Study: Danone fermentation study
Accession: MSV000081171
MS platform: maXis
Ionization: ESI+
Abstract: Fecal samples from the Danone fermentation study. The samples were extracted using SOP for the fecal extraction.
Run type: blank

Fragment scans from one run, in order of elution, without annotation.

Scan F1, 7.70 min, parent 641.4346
[124.9987,27]; [131.0854,27]; [139.1133,26]
[186.1254,83]; [189.1159,26]; [215.1463,34]
[273.1945,38]; [331.2318,30]; [389.2499,23]
[448.3055,24]; [630.4413,30]; [630.9478,47]
[631.4611,23]; [638.3461,40]; [638.9545,51]
[639.3786,33]; [639.4748,37]; [641.4360,1000]

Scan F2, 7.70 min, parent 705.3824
[108.0842,57]; [184.0733,324]; [263.1991,55]
[365.1386,293]; [367.1140,93]; [401.2881,58]
[445.3176,112]; [526.4529,124]; [610.3132,54]
[687.4820,61]; [688.5101,92]; [701.5099,99]
[702.4509,133]; [702.4931,124]; [703.3742,81]
[703.4724,153]; [703.5216,89]; [705.3851,1000]

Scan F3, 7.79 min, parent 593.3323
[101.0609,109]; [133.1035,47]; [147.1205,62]
[178.1125,61]; [213.1254,55]; [214.1241,49]
[230.1077,49]; [275.2018,78]; [277.2089,45]
[310.3124,172]; [537.2038,42]; [537.2657,56]
[573.4447,51]; [590.4106,68]; [591.3280,261]
[591.3907,1000]; [591.4556,94]; [593.3334,807]

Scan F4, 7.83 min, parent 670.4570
[117.0923,89]; [149.0601,84]; [175.1321,77]
[186.1256,39]; [215.1463,27]; [215.1719,37]
[244.1664,46]; [331.2131,34]; [357.1311,26]
[364.8918,30]; [447.3015,41]; [633.3046,27]
[659.4637,54]; [667.3770,47]; [667.5137,145]
[667.9892,35]; [668.4986,112]; [670.4583,1000]

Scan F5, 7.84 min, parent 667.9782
[117.0899,496]; [175.1337,396]; [215.0091,134]
[215.1461,199]; [233.1753,197]; [244.1686,151]
[273.1877,307]; [331.2223,169]; [339.2555,164]
[401.2909,252]; [416.3391,151]; [605.1922,159]
[621.4283,244]; [664.4489,134]; [665.4401,1000]
[666.3882,154]; [666.4319,174]; [667.9779,260]

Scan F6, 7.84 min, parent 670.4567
[117.0929,87]; [149.0599,57]; [175.1316,40]
[186.1309,70]; [215.1448,69]; [244.1638,47]
[273.1891,47]; [302.2121,48]; [331.2340,28]
[360.2568,36]; [447.3065,30]; [659.4797,31]
[667.3892,37]; [667.4560,66]; [667.5128,134]
[667.9805,53]; [668.5041,84]; [670.4567,1000]

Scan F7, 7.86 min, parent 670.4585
[117.0907,103]; [149.0597,61]; [157.1055,51]
[175.1360,76]; [186.1206,39]; [215.1485,36]
[244.1626,40]; [273.1914,33]; [302.2090,34]
[659.4714,40]; [659.9663,34]; [667.3876,42]
[667.4310,39]; [667.5153,92]; [667.9808,131]
[668.3765,31]; [668.4835,79]; [670.4581,1000]

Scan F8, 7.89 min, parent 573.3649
[139.0413,72]; [149.0626,68]; [165.0197,439]
[167.0356,91]; [171.0310,71]; [183.0290,172]
[211.0227,221]; [239.0181,109]; [257.0302,1000]
[258.0311,172]; [259.0380,72]; [313.0910,254]
[369.1504,123]; [370.1584,72]; [387.1649,90]
[443.2233,155]; [499.2905,132]; [571.3833,72]

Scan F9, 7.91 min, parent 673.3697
[135.1175,34]; [149.0563,55]; [407.2043,138]
[512.4316,44]; [618.3080,45]; [669.9398,84]
[670.4570,1000]; [670.8328,36]; [670.9592,930]
[671.3595,45]; [671.4609,474]; [673.3666,568]

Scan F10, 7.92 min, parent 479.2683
[97.0988,58]; [117.0888,54]; [175.0016,65]
[177.0484,58]; [182.1772,56]; [223.1320,121]
[226.1230,64]; [277.2224,60]; [308.1896,52]
[337.1013,166]; [438.0982,71]; [446.4008,91]
[463.3942,54]; [476.2724,96]; [476.3400,52]
[477.2557,71]; [477.3484,181]; [479.2661,1000]

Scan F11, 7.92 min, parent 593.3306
[117.0946,36]; [149.0623,35]; [206.0626,46]
[310.3128,33]; [333.2185,36]; [493.2488,36]
[537.2620,56]; [575.4663,59]; [590.4129,35]
[591.3860,1000]; [593.3318,678]

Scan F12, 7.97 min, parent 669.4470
[87.0460,62]; [99.0827,64]; [115.0775,74]
[117.0918,67]; [176.1426,73]; [177.0561,52]
[186.1287,60]; [272.1827,65]; [311.2981,103]
[389.2473,57]; [505.3330,57]; [666.4350,175]
[666.4998,74]; [666.9597,71]; [667.3830,86]
[667.4667,217]; [667.5052,185]; [669.4542,1000]

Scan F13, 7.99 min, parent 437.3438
[110.1061,16]; [125.1008,21]; [133.1047,23]
[171.1171,18]; [173.1337,16]; [187.1334,16]
[227.1479,18]; [243.1588,21]; [250.1781,16]
[251.1436,32]; [255.1927,15]; [281.1862,26]
[324.3061,20]; [343.3057,15]; [420.3398,22]
[435.3010,29]; [435.3286,29]; [437.3414,1000]

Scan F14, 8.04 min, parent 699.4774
[117.0930,62]; [157.1250,28]; [186.1255,51]
[215.1474,86]; [244.1644,30]; [273.1847,52]
[302.2092,30]; [389.2524,37]; [447.2950,37]
[505.3387,27]; [563.3751,43]; [621.4233,32]
[688.4756,26]; [688.9979,38]; [689.5054,43]
[697.0029,112]; [697.5000,118]; [699.4776,1000]

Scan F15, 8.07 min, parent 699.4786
[81.0303,27]; [117.0930,67]; [175.1329,39]
[186.1259,71]; [215.1460,52]; [233.1756,22]
[234.1807,25]; [244.1715,38]; [302.2041,39]
[311.2952,28]; [447.2994,38]; [505.3378,26]
[688.4938,50]; [697.0005,153]; [697.4169,24]
[697.4589,32]; [697.5047,111]; [699.4787,1000]

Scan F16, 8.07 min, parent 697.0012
[99.0821,219]; [115.0775,217]; [117.0909,522]
[215.1449,281]; [233.1768,456]; [244.1646,505]
[270.7079,256]; [271.1602,222]; [273.1842,261]
[302.2128,232]; [311.2964,439]; [312.2946,205]
[389.2549,237]; [447.3007,427]; [505.3298,259]
[679.4570,354]; [695.4744,227]; [697.0059,1000]

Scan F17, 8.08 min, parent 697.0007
[101.0968,468]; [117.0942,660]; [175.1337,687]
[186.1230,313]; [215.1483,566]; [233.1751,431]
[244.1668,515]; [273.1867,317]; [302.2078,566]
[311.2978,529]; [331.2038,323]; [331.2308,290]
[389.2550,384]; [621.4136,259]; [688.5039,485]
[694.4914,276]; [695.4950,246]; [697.0013,1000]

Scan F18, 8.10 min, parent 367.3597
[83.0851,56]; [99.0443,35]; [99.1130,34]
[167.1432,43]; [234.2028,31]; [243.0969,36]
[365.1381,1000]; [365.2104,52]

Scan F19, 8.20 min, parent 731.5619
[133.0876,36]; [147.1160,33]; [187.1497,31]
[247.1753,35]; [261.1865,31]; [357.2278,40]
[357.2796,546]; [358.2834,84]; [414.3021,95]
[415.3042,38]; [430.2883,35]; [713.5577,82]
[727.9560,40]; [728.4976,997]; [729.0012,1000]
[729.4059,31]; [729.5065,467]; [730.0065,181]

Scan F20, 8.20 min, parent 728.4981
[117.0916,79]; [161.1320,38]; [175.1339,66]
[215.1434,42]; [233.1735,48]; [247.1725,57]
[273.1901,37]; [339.2692,38]; [357.2779,279]
[358.2774,51]; [430.2956,72]; [713.5520,38]
[724.9570,44]; [725.4998,45]; [726.0159,151]
[726.4158,42]; [726.5215,197]; [728.4996,1000]

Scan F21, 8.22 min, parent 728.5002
[117.0891,84]; [175.1328,51]; [186.1255,43]
[215.1421,33]; [233.1752,44]; [244.1690,32]
[302.2080,38]; [357.2820,59]; [447.2921,33]
[717.5093,50]; [724.9690,54]; [725.4191,31]
[725.4698,36]; [725.5557,44]; [726.0176,142]
[726.5211,93]; [726.5677,49]; [728.5004,1000]

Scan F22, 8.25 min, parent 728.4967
[117.0916,43]; [175.1367,33]; [186.1273,36]
[215.1460,33]; [233.1773,31]; [244.1646,51]
[389.2574,31]; [447.2946,33]; [448.2987,23]
[505.3438,37]; [563.3790,26]; [621.4177,41]
[717.5055,23]; [718.5139,30]; [725.4003,37]
[726.0192,141]; [726.5202,106]; [728.4977,1000]

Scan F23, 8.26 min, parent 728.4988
[117.0920,46]; [175.1348,41]; [215.1484,35]
[233.1736,32]; [302.2055,22]; [331.2168,25]
[389.2492,23]; [563.3780,30]; [621.4189,21]
[679.4688,25]; [718.0052,26]; [724.9619,30]
[725.3982,39]; [726.0219,138]; [726.4123,21]
[726.4565,22]; [726.5327,122]; [728.4996,1000]

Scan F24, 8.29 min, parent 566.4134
[119.0881,122]; [121.1032,166]; [131.0873,111]
[133.1055,193]; [143.0853,192]; [145.1022,200]
[157.1021,214]; [159.0797,180]; [173.1341,162]
[175.1518,136]; [187.1475,192]; [197.1333,175]
[199.1509,176]; [209.1353,134]; [221.1343,121]
[282.2832,190]; [310.3145,131]; [566.4122,1000]

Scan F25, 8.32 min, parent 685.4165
[177.0183,696]; [179.0330,413]; [221.0099,376]
[223.0254,529]; [249.0033,905]; [251.0176,289]
[267.0146,451]; [295.0071,682]; [297.0258,1000]
[313.0160,280]; [315.0402,561]; [369.0786,633]
[427.1492,379]; [481.2063,549]; [483.2176,402]
[682.6086,601]; [683.4423,353]; [683.6175,471]

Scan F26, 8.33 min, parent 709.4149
[87.0460,11]; [99.0812,14]; [117.0920,43]
[175.1338,17]; [204.1576,11]; [233.1746,32]
[505.2839,16]; [579.2839,37]; [597.2816,14]
[651.3358,35]; [652.3527,12]; [653.3502,51]
[654.3553,28]; [706.4659,12]; [707.3980,266]
[707.4717,32]; [707.5834,14]; [709.4149,1000]

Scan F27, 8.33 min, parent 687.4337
[177.0194,169]; [179.0346,392]; [197.0470,137]
[207.0317,234]; [221.0131,126]; [223.0245,263]
[225.0391,311]; [251.0203,319]; [269.0283,179]
[297.0260,1000]; [298.0311,139]; [313.0230,145]
[315.0354,716]; [371.0999,346]; [427.1582,350]
[483.2241,301]; [613.3580,236]; [614.3648,154]

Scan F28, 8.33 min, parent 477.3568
[109.0656,32]; [161.0948,39]; [177.1347,50]
[196.9845,36]; [219.1048,33]; [249.0632,32]
[250.0705,121]; [303.6858,33]; [306.1308,42]
[307.1083,63]; [313.2238,35]; [361.1822,58]
[362.1963,115]; [419.2705,41]; [475.2473,63]
[475.3224,47]; [475.3483,52]; [477.3564,1000]

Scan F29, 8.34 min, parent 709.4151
[175.1306,13]; [179.0343,11]; [521.2003,12]
[551.2916,10]; [577.2547,12]; [579.2734,31]
[651.3369,36]; [652.3442,17]; [653.3481,39]
[654.3539,19]; [707.3967,329]; [707.4709,34]
[709.4162,1000]

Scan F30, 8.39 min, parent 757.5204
[115.0769,28]; [117.0912,29]; [175.1327,56]
[186.1255,36]; [215.1450,22]; [244.1664,43]
[273.1865,69]; [291.2205,25]; [302.2105,23]
[505.3366,28]; [563.3775,23]; [621.4157,24]
[737.5027,24]; [754.5012,27]; [754.5533,45]
[755.0406,153]; [755.5488,143]; [757.5220,1000]

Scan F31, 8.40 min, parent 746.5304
[81.0305,171]; [117.0919,1000]; [175.1344,585]
[176.1358,153]; [186.1249,416]; [215.1485,253]
[233.1728,361]; [244.1678,422]; [273.1888,460]
[302.2086,302]; [331.2243,134]; [389.2582,290]
[447.2953,206]; [505.3261,142]; [563.3762,334]
[679.4550,183]; [743.5302,209]; [746.5296,142]

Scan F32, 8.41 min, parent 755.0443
[117.0930,556]; [175.1344,426]; [186.1263,410]
[215.1412,206]; [244.1691,329]; [273.1883,404]
[302.2092,178]; [389.2497,301]; [447.2939,297]
[505.3300,265]; [621.4292,252]; [737.4960,329]
[746.5295,180]; [747.0300,277]; [752.5363,246]
[753.0665,321]; [753.4844,257]; [755.0435,1000]

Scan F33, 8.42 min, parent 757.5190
[101.0973,23]; [117.0911,62]; [175.1342,37]
[186.1255,35]; [215.1452,47]; [233.1781,26]
[244.1674,29]; [273.1868,25]; [331.2182,19]
[447.2974,22]; [505.3436,19]; [621.4179,21]
[679.4574,21]; [746.5296,25]; [747.5333,23]
[755.0422,192]; [755.5416,173]; [757.5193,1000]

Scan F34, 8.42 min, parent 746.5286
[81.0329,224]; [99.0805,555]; [101.0960,211]
[117.0920,1000]; [157.1227,272]; [175.1331,706]
[186.1251,625]; [215.1454,604]; [233.1748,533]
[244.1681,340]; [273.1870,590]; [291.2189,180]
[302.2060,243]; [389.2529,248]; [447.2939,310]
[505.3383,299]; [506.3426,181]; [621.4213,217]

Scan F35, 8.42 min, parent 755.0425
[99.0802,112]; [117.0909,400]; [175.1346,266]
[186.1253,161]; [233.1736,184]; [244.1666,229]
[273.1852,97]; [331.2153,103]; [389.2581,100]
[447.2882,152]; [563.3788,161]; [621.4185,109]
[679.4594,210]; [746.5334,139]; [751.4319,98]
[752.5581,123]; [753.5400,164]; [755.0389,1000]

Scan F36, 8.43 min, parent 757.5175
[117.0910,35]; [175.1339,36]; [186.1247,29]
[244.1662,38]; [273.1886,21]; [302.7126,25]
[389.2517,29]; [447.2909,29]; [505.3325,26]
[563.3775,24]; [621.4248,27]; [679.4644,21]
[746.5290,30]; [747.0344,26]; [754.5179,24]
[755.0441,187]; [755.5445,188]; [757.5197,1000]

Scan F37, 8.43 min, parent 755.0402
[117.0907,326]; [175.1341,239]; [215.1493,124]
[233.1821,179]; [244.1635,142]; [273.1866,240]
[302.2074,178]; [331.2284,144]; [389.2545,139]
[505.3397,254]; [563.3782,117]; [621.4176,239]
[679.4620,162]; [747.0420,147]; [752.5201,136]
[753.0696,140]; [753.4958,203]; [755.0393,1000]

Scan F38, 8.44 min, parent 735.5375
[87.0436,245]; [99.0808,224]; [101.0982,397]
[115.0763,400]; [117.0919,1000]; [118.0927,131]
[137.1068,232]; [157.1221,345]; [166.1317,208]
[175.1333,973]; [204.1557,373]; [233.1758,890]
[262.1971,391]; [291.2180,505]; [570.4744,560]
[571.4742,301]; [733.4934,175]; [733.5441,340]

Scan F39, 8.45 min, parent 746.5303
[99.0811,523]; [101.0963,396]; [115.0762,306]
[117.0916,1000]; [175.1333,823]; [186.1268,483]
[215.1479,925]; [233.1755,604]; [244.1651,997]
[273.1868,415]; [291.2134,246]; [331.2289,246]
[389.2529,381]; [447.2950,317]; [505.3376,376]
[563.3720,351]; [621.4157,473]; [679.4569,196]

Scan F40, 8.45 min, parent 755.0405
[117.0914,490]; [175.1350,388]; [215.1389,235]
[233.1764,185]; [244.1686,285]; [273.1859,322]
[331.2182,172]; [447.2938,229]; [505.3343,241]
[563.3799,341]; [621.4222,248]; [679.4601,246]
[737.5060,227]; [746.5315,215]; [751.4280,206]
[753.0753,163]; [753.4760,184]; [755.0381,1000]

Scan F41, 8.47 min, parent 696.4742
[87.0444,1000]; [117.0886,140]; [133.0702,150]
[159.1157,157]; [177.1313,161]; [229.1434,210]
[261.1631,147]; [276.2682,157]; [369.2250,175]
[391.3047,157]; [400.3314,203]; [524.5067,171]
[663.4554,164]; [692.4791,276]; [693.4946,518]
[694.4802,213]; [694.5450,203]; [694.6073,164]

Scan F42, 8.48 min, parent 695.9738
[81.0323,92]; [87.0448,576]; [88.0477,96]
[125.0991,113]; [175.1339,141]; [229.1450,165]
[276.2632,122]; [524.5068,148]; [551.5261,94]
[679.5095,96]; [691.2219,99]; [692.3814,148]
[692.4934,129]; [693.4446,133]; [693.5052,510]
[693.9996,131]; [694.0522,129]; [695.9713,1000]

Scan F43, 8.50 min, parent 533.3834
[83.0887,23]; [133.1008,22]; [136.9528,21]
[193.1226,22]; [227.1301,42]; [250.2061,28]
[267.2069,25]; [281.2987,77]; [282.2810,155]
[312.2971,28]; [319.2329,23]; [389.2327,22]
[458.8299,27]; [515.4092,23]; [531.2407,34]
[531.3150,28]; [531.3954,205]; [533.3814,1000]

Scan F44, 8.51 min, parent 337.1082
[82.9150,16]; [83.0852,17]; [85.1028,9]
[95.0889,23]; [97.1023,17]; [100.0766,11]
[114.0912,18]; [123.0813,11]; [149.1363,10]
[156.1392,21]; [166.1306,11]; [169.1650,12]
[184.1823,11]; [202.1631,12]; [254.2633,11]
[321.3219,18]; [335.0269,9]; [337.1047,1000]

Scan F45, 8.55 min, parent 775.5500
[81.0340,143]; [87.0460,233]; [101.0967,244]
[117.0916,1000]; [157.1056,197]; [157.1240,143]
[175.1330,417]; [186.1297,203]; [215.1456,414]
[233.1760,314]; [244.1707,241]; [273.1838,141]
[302.2051,212]; [411.3711,180]; [447.2935,188]
[448.2907,147]; [505.3417,278]; [773.5349,340]

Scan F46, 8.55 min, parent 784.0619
[117.0913,564]; [175.1337,494]; [233.1760,169]
[243.2143,153]; [260.2397,311]; [447.2945,165]
[563.3851,132]; [570.5286,160]; [588.5364,267]
[737.5043,185]; [750.5905,308]; [776.0490,139]
[780.4636,742]; [781.4586,292]; [781.5194,200]
[781.5831,359]; [782.4955,174]; [784.0654,1000]

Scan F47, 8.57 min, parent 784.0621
[117.0903,536]; [215.1455,179]; [233.1774,233]
[243.2147,182]; [244.1687,184]; [260.2368,512]
[302.2063,166]; [389.2484,172]; [447.2939,233]
[505.3365,242]; [570.5263,166]; [588.5368,428]
[750.5916,319]; [780.4630,545]; [781.4731,250]
[781.5372,178]; [781.5844,367]; [784.0637,1000]

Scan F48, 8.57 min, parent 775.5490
[81.0318,166]; [101.0972,273]; [117.0913,1000]
[133.0856,132]; [175.1336,538]; [186.1253,234]
[215.1472,682]; [233.1753,347]; [244.1642,562]
[273.1839,198]; [302.2059,217]; [331.2325,161]
[389.2542,238]; [505.3383,212]; [563.3750,223]
[621.4222,141]; [679.4659,127]; [773.5677,177]

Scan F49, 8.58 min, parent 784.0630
[117.0920,628]; [175.1339,489]; [215.1486,139]
[233.1760,239]; [244.1704,148]; [331.2264,134]
[389.2571,158]; [505.3300,255]; [563.3719,164]
[588.5372,150]; [621.4180,229]; [679.4617,172]
[750.5869,132]; [780.4555,247]; [781.4677,202]
[781.5822,295]; [782.0874,133]; [784.0673,1000]

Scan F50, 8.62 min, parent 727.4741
[87.0453,321]; [108.0866,63]; [115.0744,46]
[117.0928,135]; [145.0878,47]; [175.1310,78]
[193.1229,47]; [200.1263,76]; [203.1288,110]
[204.1451,50]; [233.1758,64]; [317.2042,49]
[545.3704,47]; [724.4944,65]; [724.5491,47]
[724.9951,565]; [725.5001,477]; [727.4759,1000]

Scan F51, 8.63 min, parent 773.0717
[99.0810,311]; [115.0758,551]; [117.0917,1000]
[157.1240,348]; [175.1342,732]; [186.1241,759]
[215.1447,376]; [233.1747,370]; [244.1686,729]
[273.1884,587]; [291.2200,316]; [389.2503,295]
[447.2989,480]; [505.3351,372]; [563.3749,374]
[621.4169,409]; [679.4637,443]; [737.5019,310]

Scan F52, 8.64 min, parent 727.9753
[87.0445,422]; [117.0931,143]; [157.1223,72]
[166.1275,66]; [175.1313,124]; [195.1581,69]
[215.1448,92]; [233.1778,124]; [313.1909,69]
[487.3312,102]; [685.4382,85]; [704.9727,177]
[724.5029,108]; [724.9964,353]; [725.5033,333]
[725.5763,150]; [725.9947,341]; [727.9821,1000]

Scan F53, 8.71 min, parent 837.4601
[117.0916,33]; [175.1384,30]; [381.1926,21]
[505.1978,21]; [595.1981,30]; [635.3430,25]
[651.2712,35]; [669.2632,23]; [725.3259,27]
[781.3959,77]; [782.3790,26]; [833.5621,42]
[834.4947,36]; [834.5526,49]; [835.0999,21]
[835.4849,212]; [835.5869,78]; [837.4603,1000]

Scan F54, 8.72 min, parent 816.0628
[99.0809,106]; [157.1262,49]; [215.1491,68]
[233.0088,66]; [261.0042,87]; [302.2140,69]
[353.0156,65]; [505.3465,50]; [612.4040,48]
[621.4146,57]; [639.3397,59]; [679.4515,51]
[725.4102,57]; [813.0802,279]; [813.5037,91]
[813.5870,319]; [814.0855,91]; [816.0653,1000]

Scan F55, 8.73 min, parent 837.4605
[121.1002,29]; [365.1906,37]; [435.2370,23]
[579.2705,31]; [595.1992,25]; [635.3449,58]
[669.2757,24]; [725.3331,51]; [726.3387,34]
[781.3917,60]; [782.3967,42]; [833.4604,60]
[834.4703,35]; [834.5992,24]; [835.4808,136]
[835.5685,80]; [835.6118,40]; [837.4620,1000]

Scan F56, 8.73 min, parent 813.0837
[117.0931,633]; [175.1357,339]; [235.0249,213]
[263.0202,220]; [302.2123,183]; [328.7655,174]
[353.0112,237]; [355.0326,627]; [505.3313,217]
[563.3774,238]; [639.3372,228]; [809.4790,581]
[809.5447,265]; [810.4778,253]; [810.6008,326]
[811.1052,172]; [811.4741,289]; [813.0780,1000]

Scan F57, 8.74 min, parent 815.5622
[99.0824,31]; [117.0924,62]; [175.1318,36]
[217.0143,29]; [233.1765,27]; [235.0263,27]
[265.0376,35]; [281.0275,32]; [309.0265,64]
[355.0309,155]; [447.2964,34]; [505.3399,31]
[727.4265,68]; [728.4306,27]; [737.4968,29]
[813.0853,154]; [813.5816,186]; [815.5622,1000]

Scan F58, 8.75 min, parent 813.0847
[117.0904,288]; [175.1324,271]; [233.1746,103]
[273.1870,140]; [355.0310,344]; [389.2517,126]
[563.3698,144]; [621.4145,121]; [639.3401,103]
[679.4700,116]; [727.4342,126]; [737.4997,130]
[795.5497,99]; [804.5720,119]; [809.4772,103]
[809.5634,99]; [810.6058,234]; [813.0851,1000]

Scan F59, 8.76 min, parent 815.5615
[117.0919,61]; [175.1336,44]; [244.1659,23]
[273.1894,25]; [302.2122,25]; [355.0293,68]
[389.2492,28]; [447.2908,26]; [505.3356,22]
[563.3787,35]; [621.4175,36]; [679.4540,32]
[727.4171,27]; [737.5005,25]; [795.5336,21]
[813.0834,157]; [813.5872,149]; [815.5623,1000]

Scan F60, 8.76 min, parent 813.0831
[99.0802,139]; [117.0909,358]; [175.1360,191]
[233.1737,204]; [244.1669,140]; [273.1888,127]
[355.0311,125]; [447.2914,181]; [505.3380,150]
[563.3755,168]; [621.4142,140]; [679.4595,135]
[795.5363,130]; [805.0714,150]; [809.5627,117]
[810.6106,203]; [811.1085,106]; [813.0842,1000]

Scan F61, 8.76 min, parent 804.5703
[99.0823,296]; [101.0960,229]; [115.0742,156]
[117.0918,1000]; [157.1228,185]; [175.1326,640]
[186.1237,275]; [215.1457,359]; [233.1765,338]
[244.1664,458]; [263.0201,165]; [281.0307,162]
[302.2115,219]; [355.0295,594]; [447.2946,219]
[505.3323,268]; [621.4190,249]; [727.4310,182]

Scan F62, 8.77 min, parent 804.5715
[99.0809,488]; [101.0957,399]; [115.0753,431]
[117.0914,1000]; [175.1339,831]; [186.1245,355]
[215.1449,669]; [233.1772,570]; [244.1660,601]
[273.1883,741]; [302.2104,392]; [355.0303,520]
[447.2904,476]; [505.3361,428]; [563.3788,417]
[621.4189,345]; [737.5047,344]; [795.5460,333]

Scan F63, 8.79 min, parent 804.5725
[99.0809,270]; [101.0965,273]; [115.0773,238]
[117.0922,1000]; [157.1222,298]; [175.1339,711]
[186.1253,636]; [215.1470,658]; [233.1764,365]
[244.1687,791]; [273.1884,499]; [302.2087,410]
[331.2310,419]; [389.2534,329]; [447.2938,285]
[505.3357,368]; [563.3724,253]; [679.4618,264]

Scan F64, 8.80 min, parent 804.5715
[99.0820,427]; [101.0966,378]; [115.0759,389]
[117.0919,1000]; [175.1328,678]; [186.1257,527]
[215.1463,615]; [233.1755,531]; [244.1669,586]
[273.1901,474]; [302.2082,386]; [331.2268,350]
[389.2535,246]; [447.2971,309]; [505.3364,292]
[563.3745,226]; [679.4612,292]; [737.5015,266]

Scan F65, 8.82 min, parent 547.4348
[81.0307,36]; [91.0518,27]; [110.1068,23]
[193.7753,24]; [228.8269,32]; [265.1398,54]
[293.2112,27]; [295.2720,33]; [298.3461,54]
[321.2410,261]; [331.2112,25]; [337.1018,32]
[389.2456,30]; [544.4042,37]; [545.2661,31]
[545.4092,100]; [545.4731,37]; [547.4354,1000]

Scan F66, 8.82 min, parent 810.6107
[117.0915,826]; [157.1222,472]; [175.1355,616]
[186.1264,389]; [233.1770,507]; [273.1877,581]
[302.2085,320]; [389.2564,774]; [447.2927,607]
[505.3353,1000]; [563.3758,802]; [621.4208,892]
[677.4520,321]; [679.4601,695]; [737.5036,613]
[795.5442,350]; [805.0757,331]; [810.6080,655]

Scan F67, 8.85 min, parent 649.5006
[95.0876,65]; [97.0974,38]; [125.0965,35]
[149.0978,39]; [217.1970,52]; [262.2478,46]
[293.2041,91]; [335.2011,49]; [337.1067,288]
[338.1067,172]; [369.2372,39]; [407.3694,75]
[646.4239,36]; [646.4951,41]; [647.3414,49]
[647.4471,239]; [647.4861,160]; [649.5039,1000]

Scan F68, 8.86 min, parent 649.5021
[163.1141,67]; [227.1861,62]; [233.1204,86]
[245.1454,69]; [293.2131,107]; [334.3053,59]
[337.1053,709]; [338.1085,230]; [340.3065,64]
[371.2557,91]; [407.3706,152]; [611.5729,62]
[630.6160,62]; [646.4460,111]; [646.9323,102]
[647.4457,380]; [647.4871,458]; [649.5035,1000]

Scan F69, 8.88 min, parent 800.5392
[87.0441,181]; [101.0958,146]; [115.0748,126]
[117.0930,195]; [157.1206,122]; [175.1350,151]
[233.1740,318]; [235.1683,129]; [273.1918,147]
[302.2067,132]; [505.3355,167]; [545.3697,124]
[621.4140,136]; [679.4664,125]; [797.5630,183]
[798.0684,330]; [798.5657,412]; [800.5383,1000]

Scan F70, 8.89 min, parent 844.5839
[117.0890,20]; [175.1330,43]; [273.1858,27]
[273.7018,22]; [365.1377,24]; [390.2601,22]
[447.2909,24]; [505.3366,35]; [679.4535,25]
[684.6571,24]; [795.5710,24]; [840.6288,36]
[840.9016,40]; [841.5712,94]; [841.6731,49]
[842.1053,205]; [842.6100,179]; [844.5833,1000]

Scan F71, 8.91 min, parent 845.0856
[81.0319,45]; [87.0455,30]; [117.0910,113]
[175.1360,66]; [233.1780,46]; [302.2134,30]
[371.2430,35]; [387.2392,29]; [447.2966,34]
[621.4222,37]; [737.5037,42]; [808.0231,27]
[841.5733,82]; [841.6490,63]; [842.1022,234]
[842.6112,366]; [843.1046,133]; [845.0851,1000]

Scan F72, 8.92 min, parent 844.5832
[99.0822,21]; [117.0908,61]; [227.2014,25]
[233.1723,25]; [244.1688,24]; [447.2945,33]
[505.3316,37]; [563.3815,21]; [621.4171,32]
[679.4402,21]; [737.5056,23]; [795.5431,37]
[840.6534,27]; [841.5869,35]; [841.6307,35]
[842.1083,161]; [842.6093,151]; [844.5831,1000]

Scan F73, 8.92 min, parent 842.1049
[115.0760,213]; [117.0914,329]; [175.1347,162]
[227.2023,477]; [233.1776,237]; [313.2041,166]
[331.2250,119]; [389.2524,186]; [447.2909,159]
[505.3357,130]; [563.3787,180]; [621.4096,143]
[737.5024,142]; [795.5493,247]; [839.6340,346]
[840.1392,140]; [840.5856,123]; [842.1021,1000]

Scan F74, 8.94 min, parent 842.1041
[87.0466,108]; [117.0913,233]; [175.1343,140]
[233.1742,127]; [302.2142,117]; [313.1994,94]
[389.2497,135]; [447.2951,160]; [505.3398,132]
[563.3760,144]; [621.4173,117]; [679.4545,125]
[737.4987,104]; [795.5477,204]; [839.5677,117]
[839.6295,226]; [840.1302,130]; [842.1035,1000]
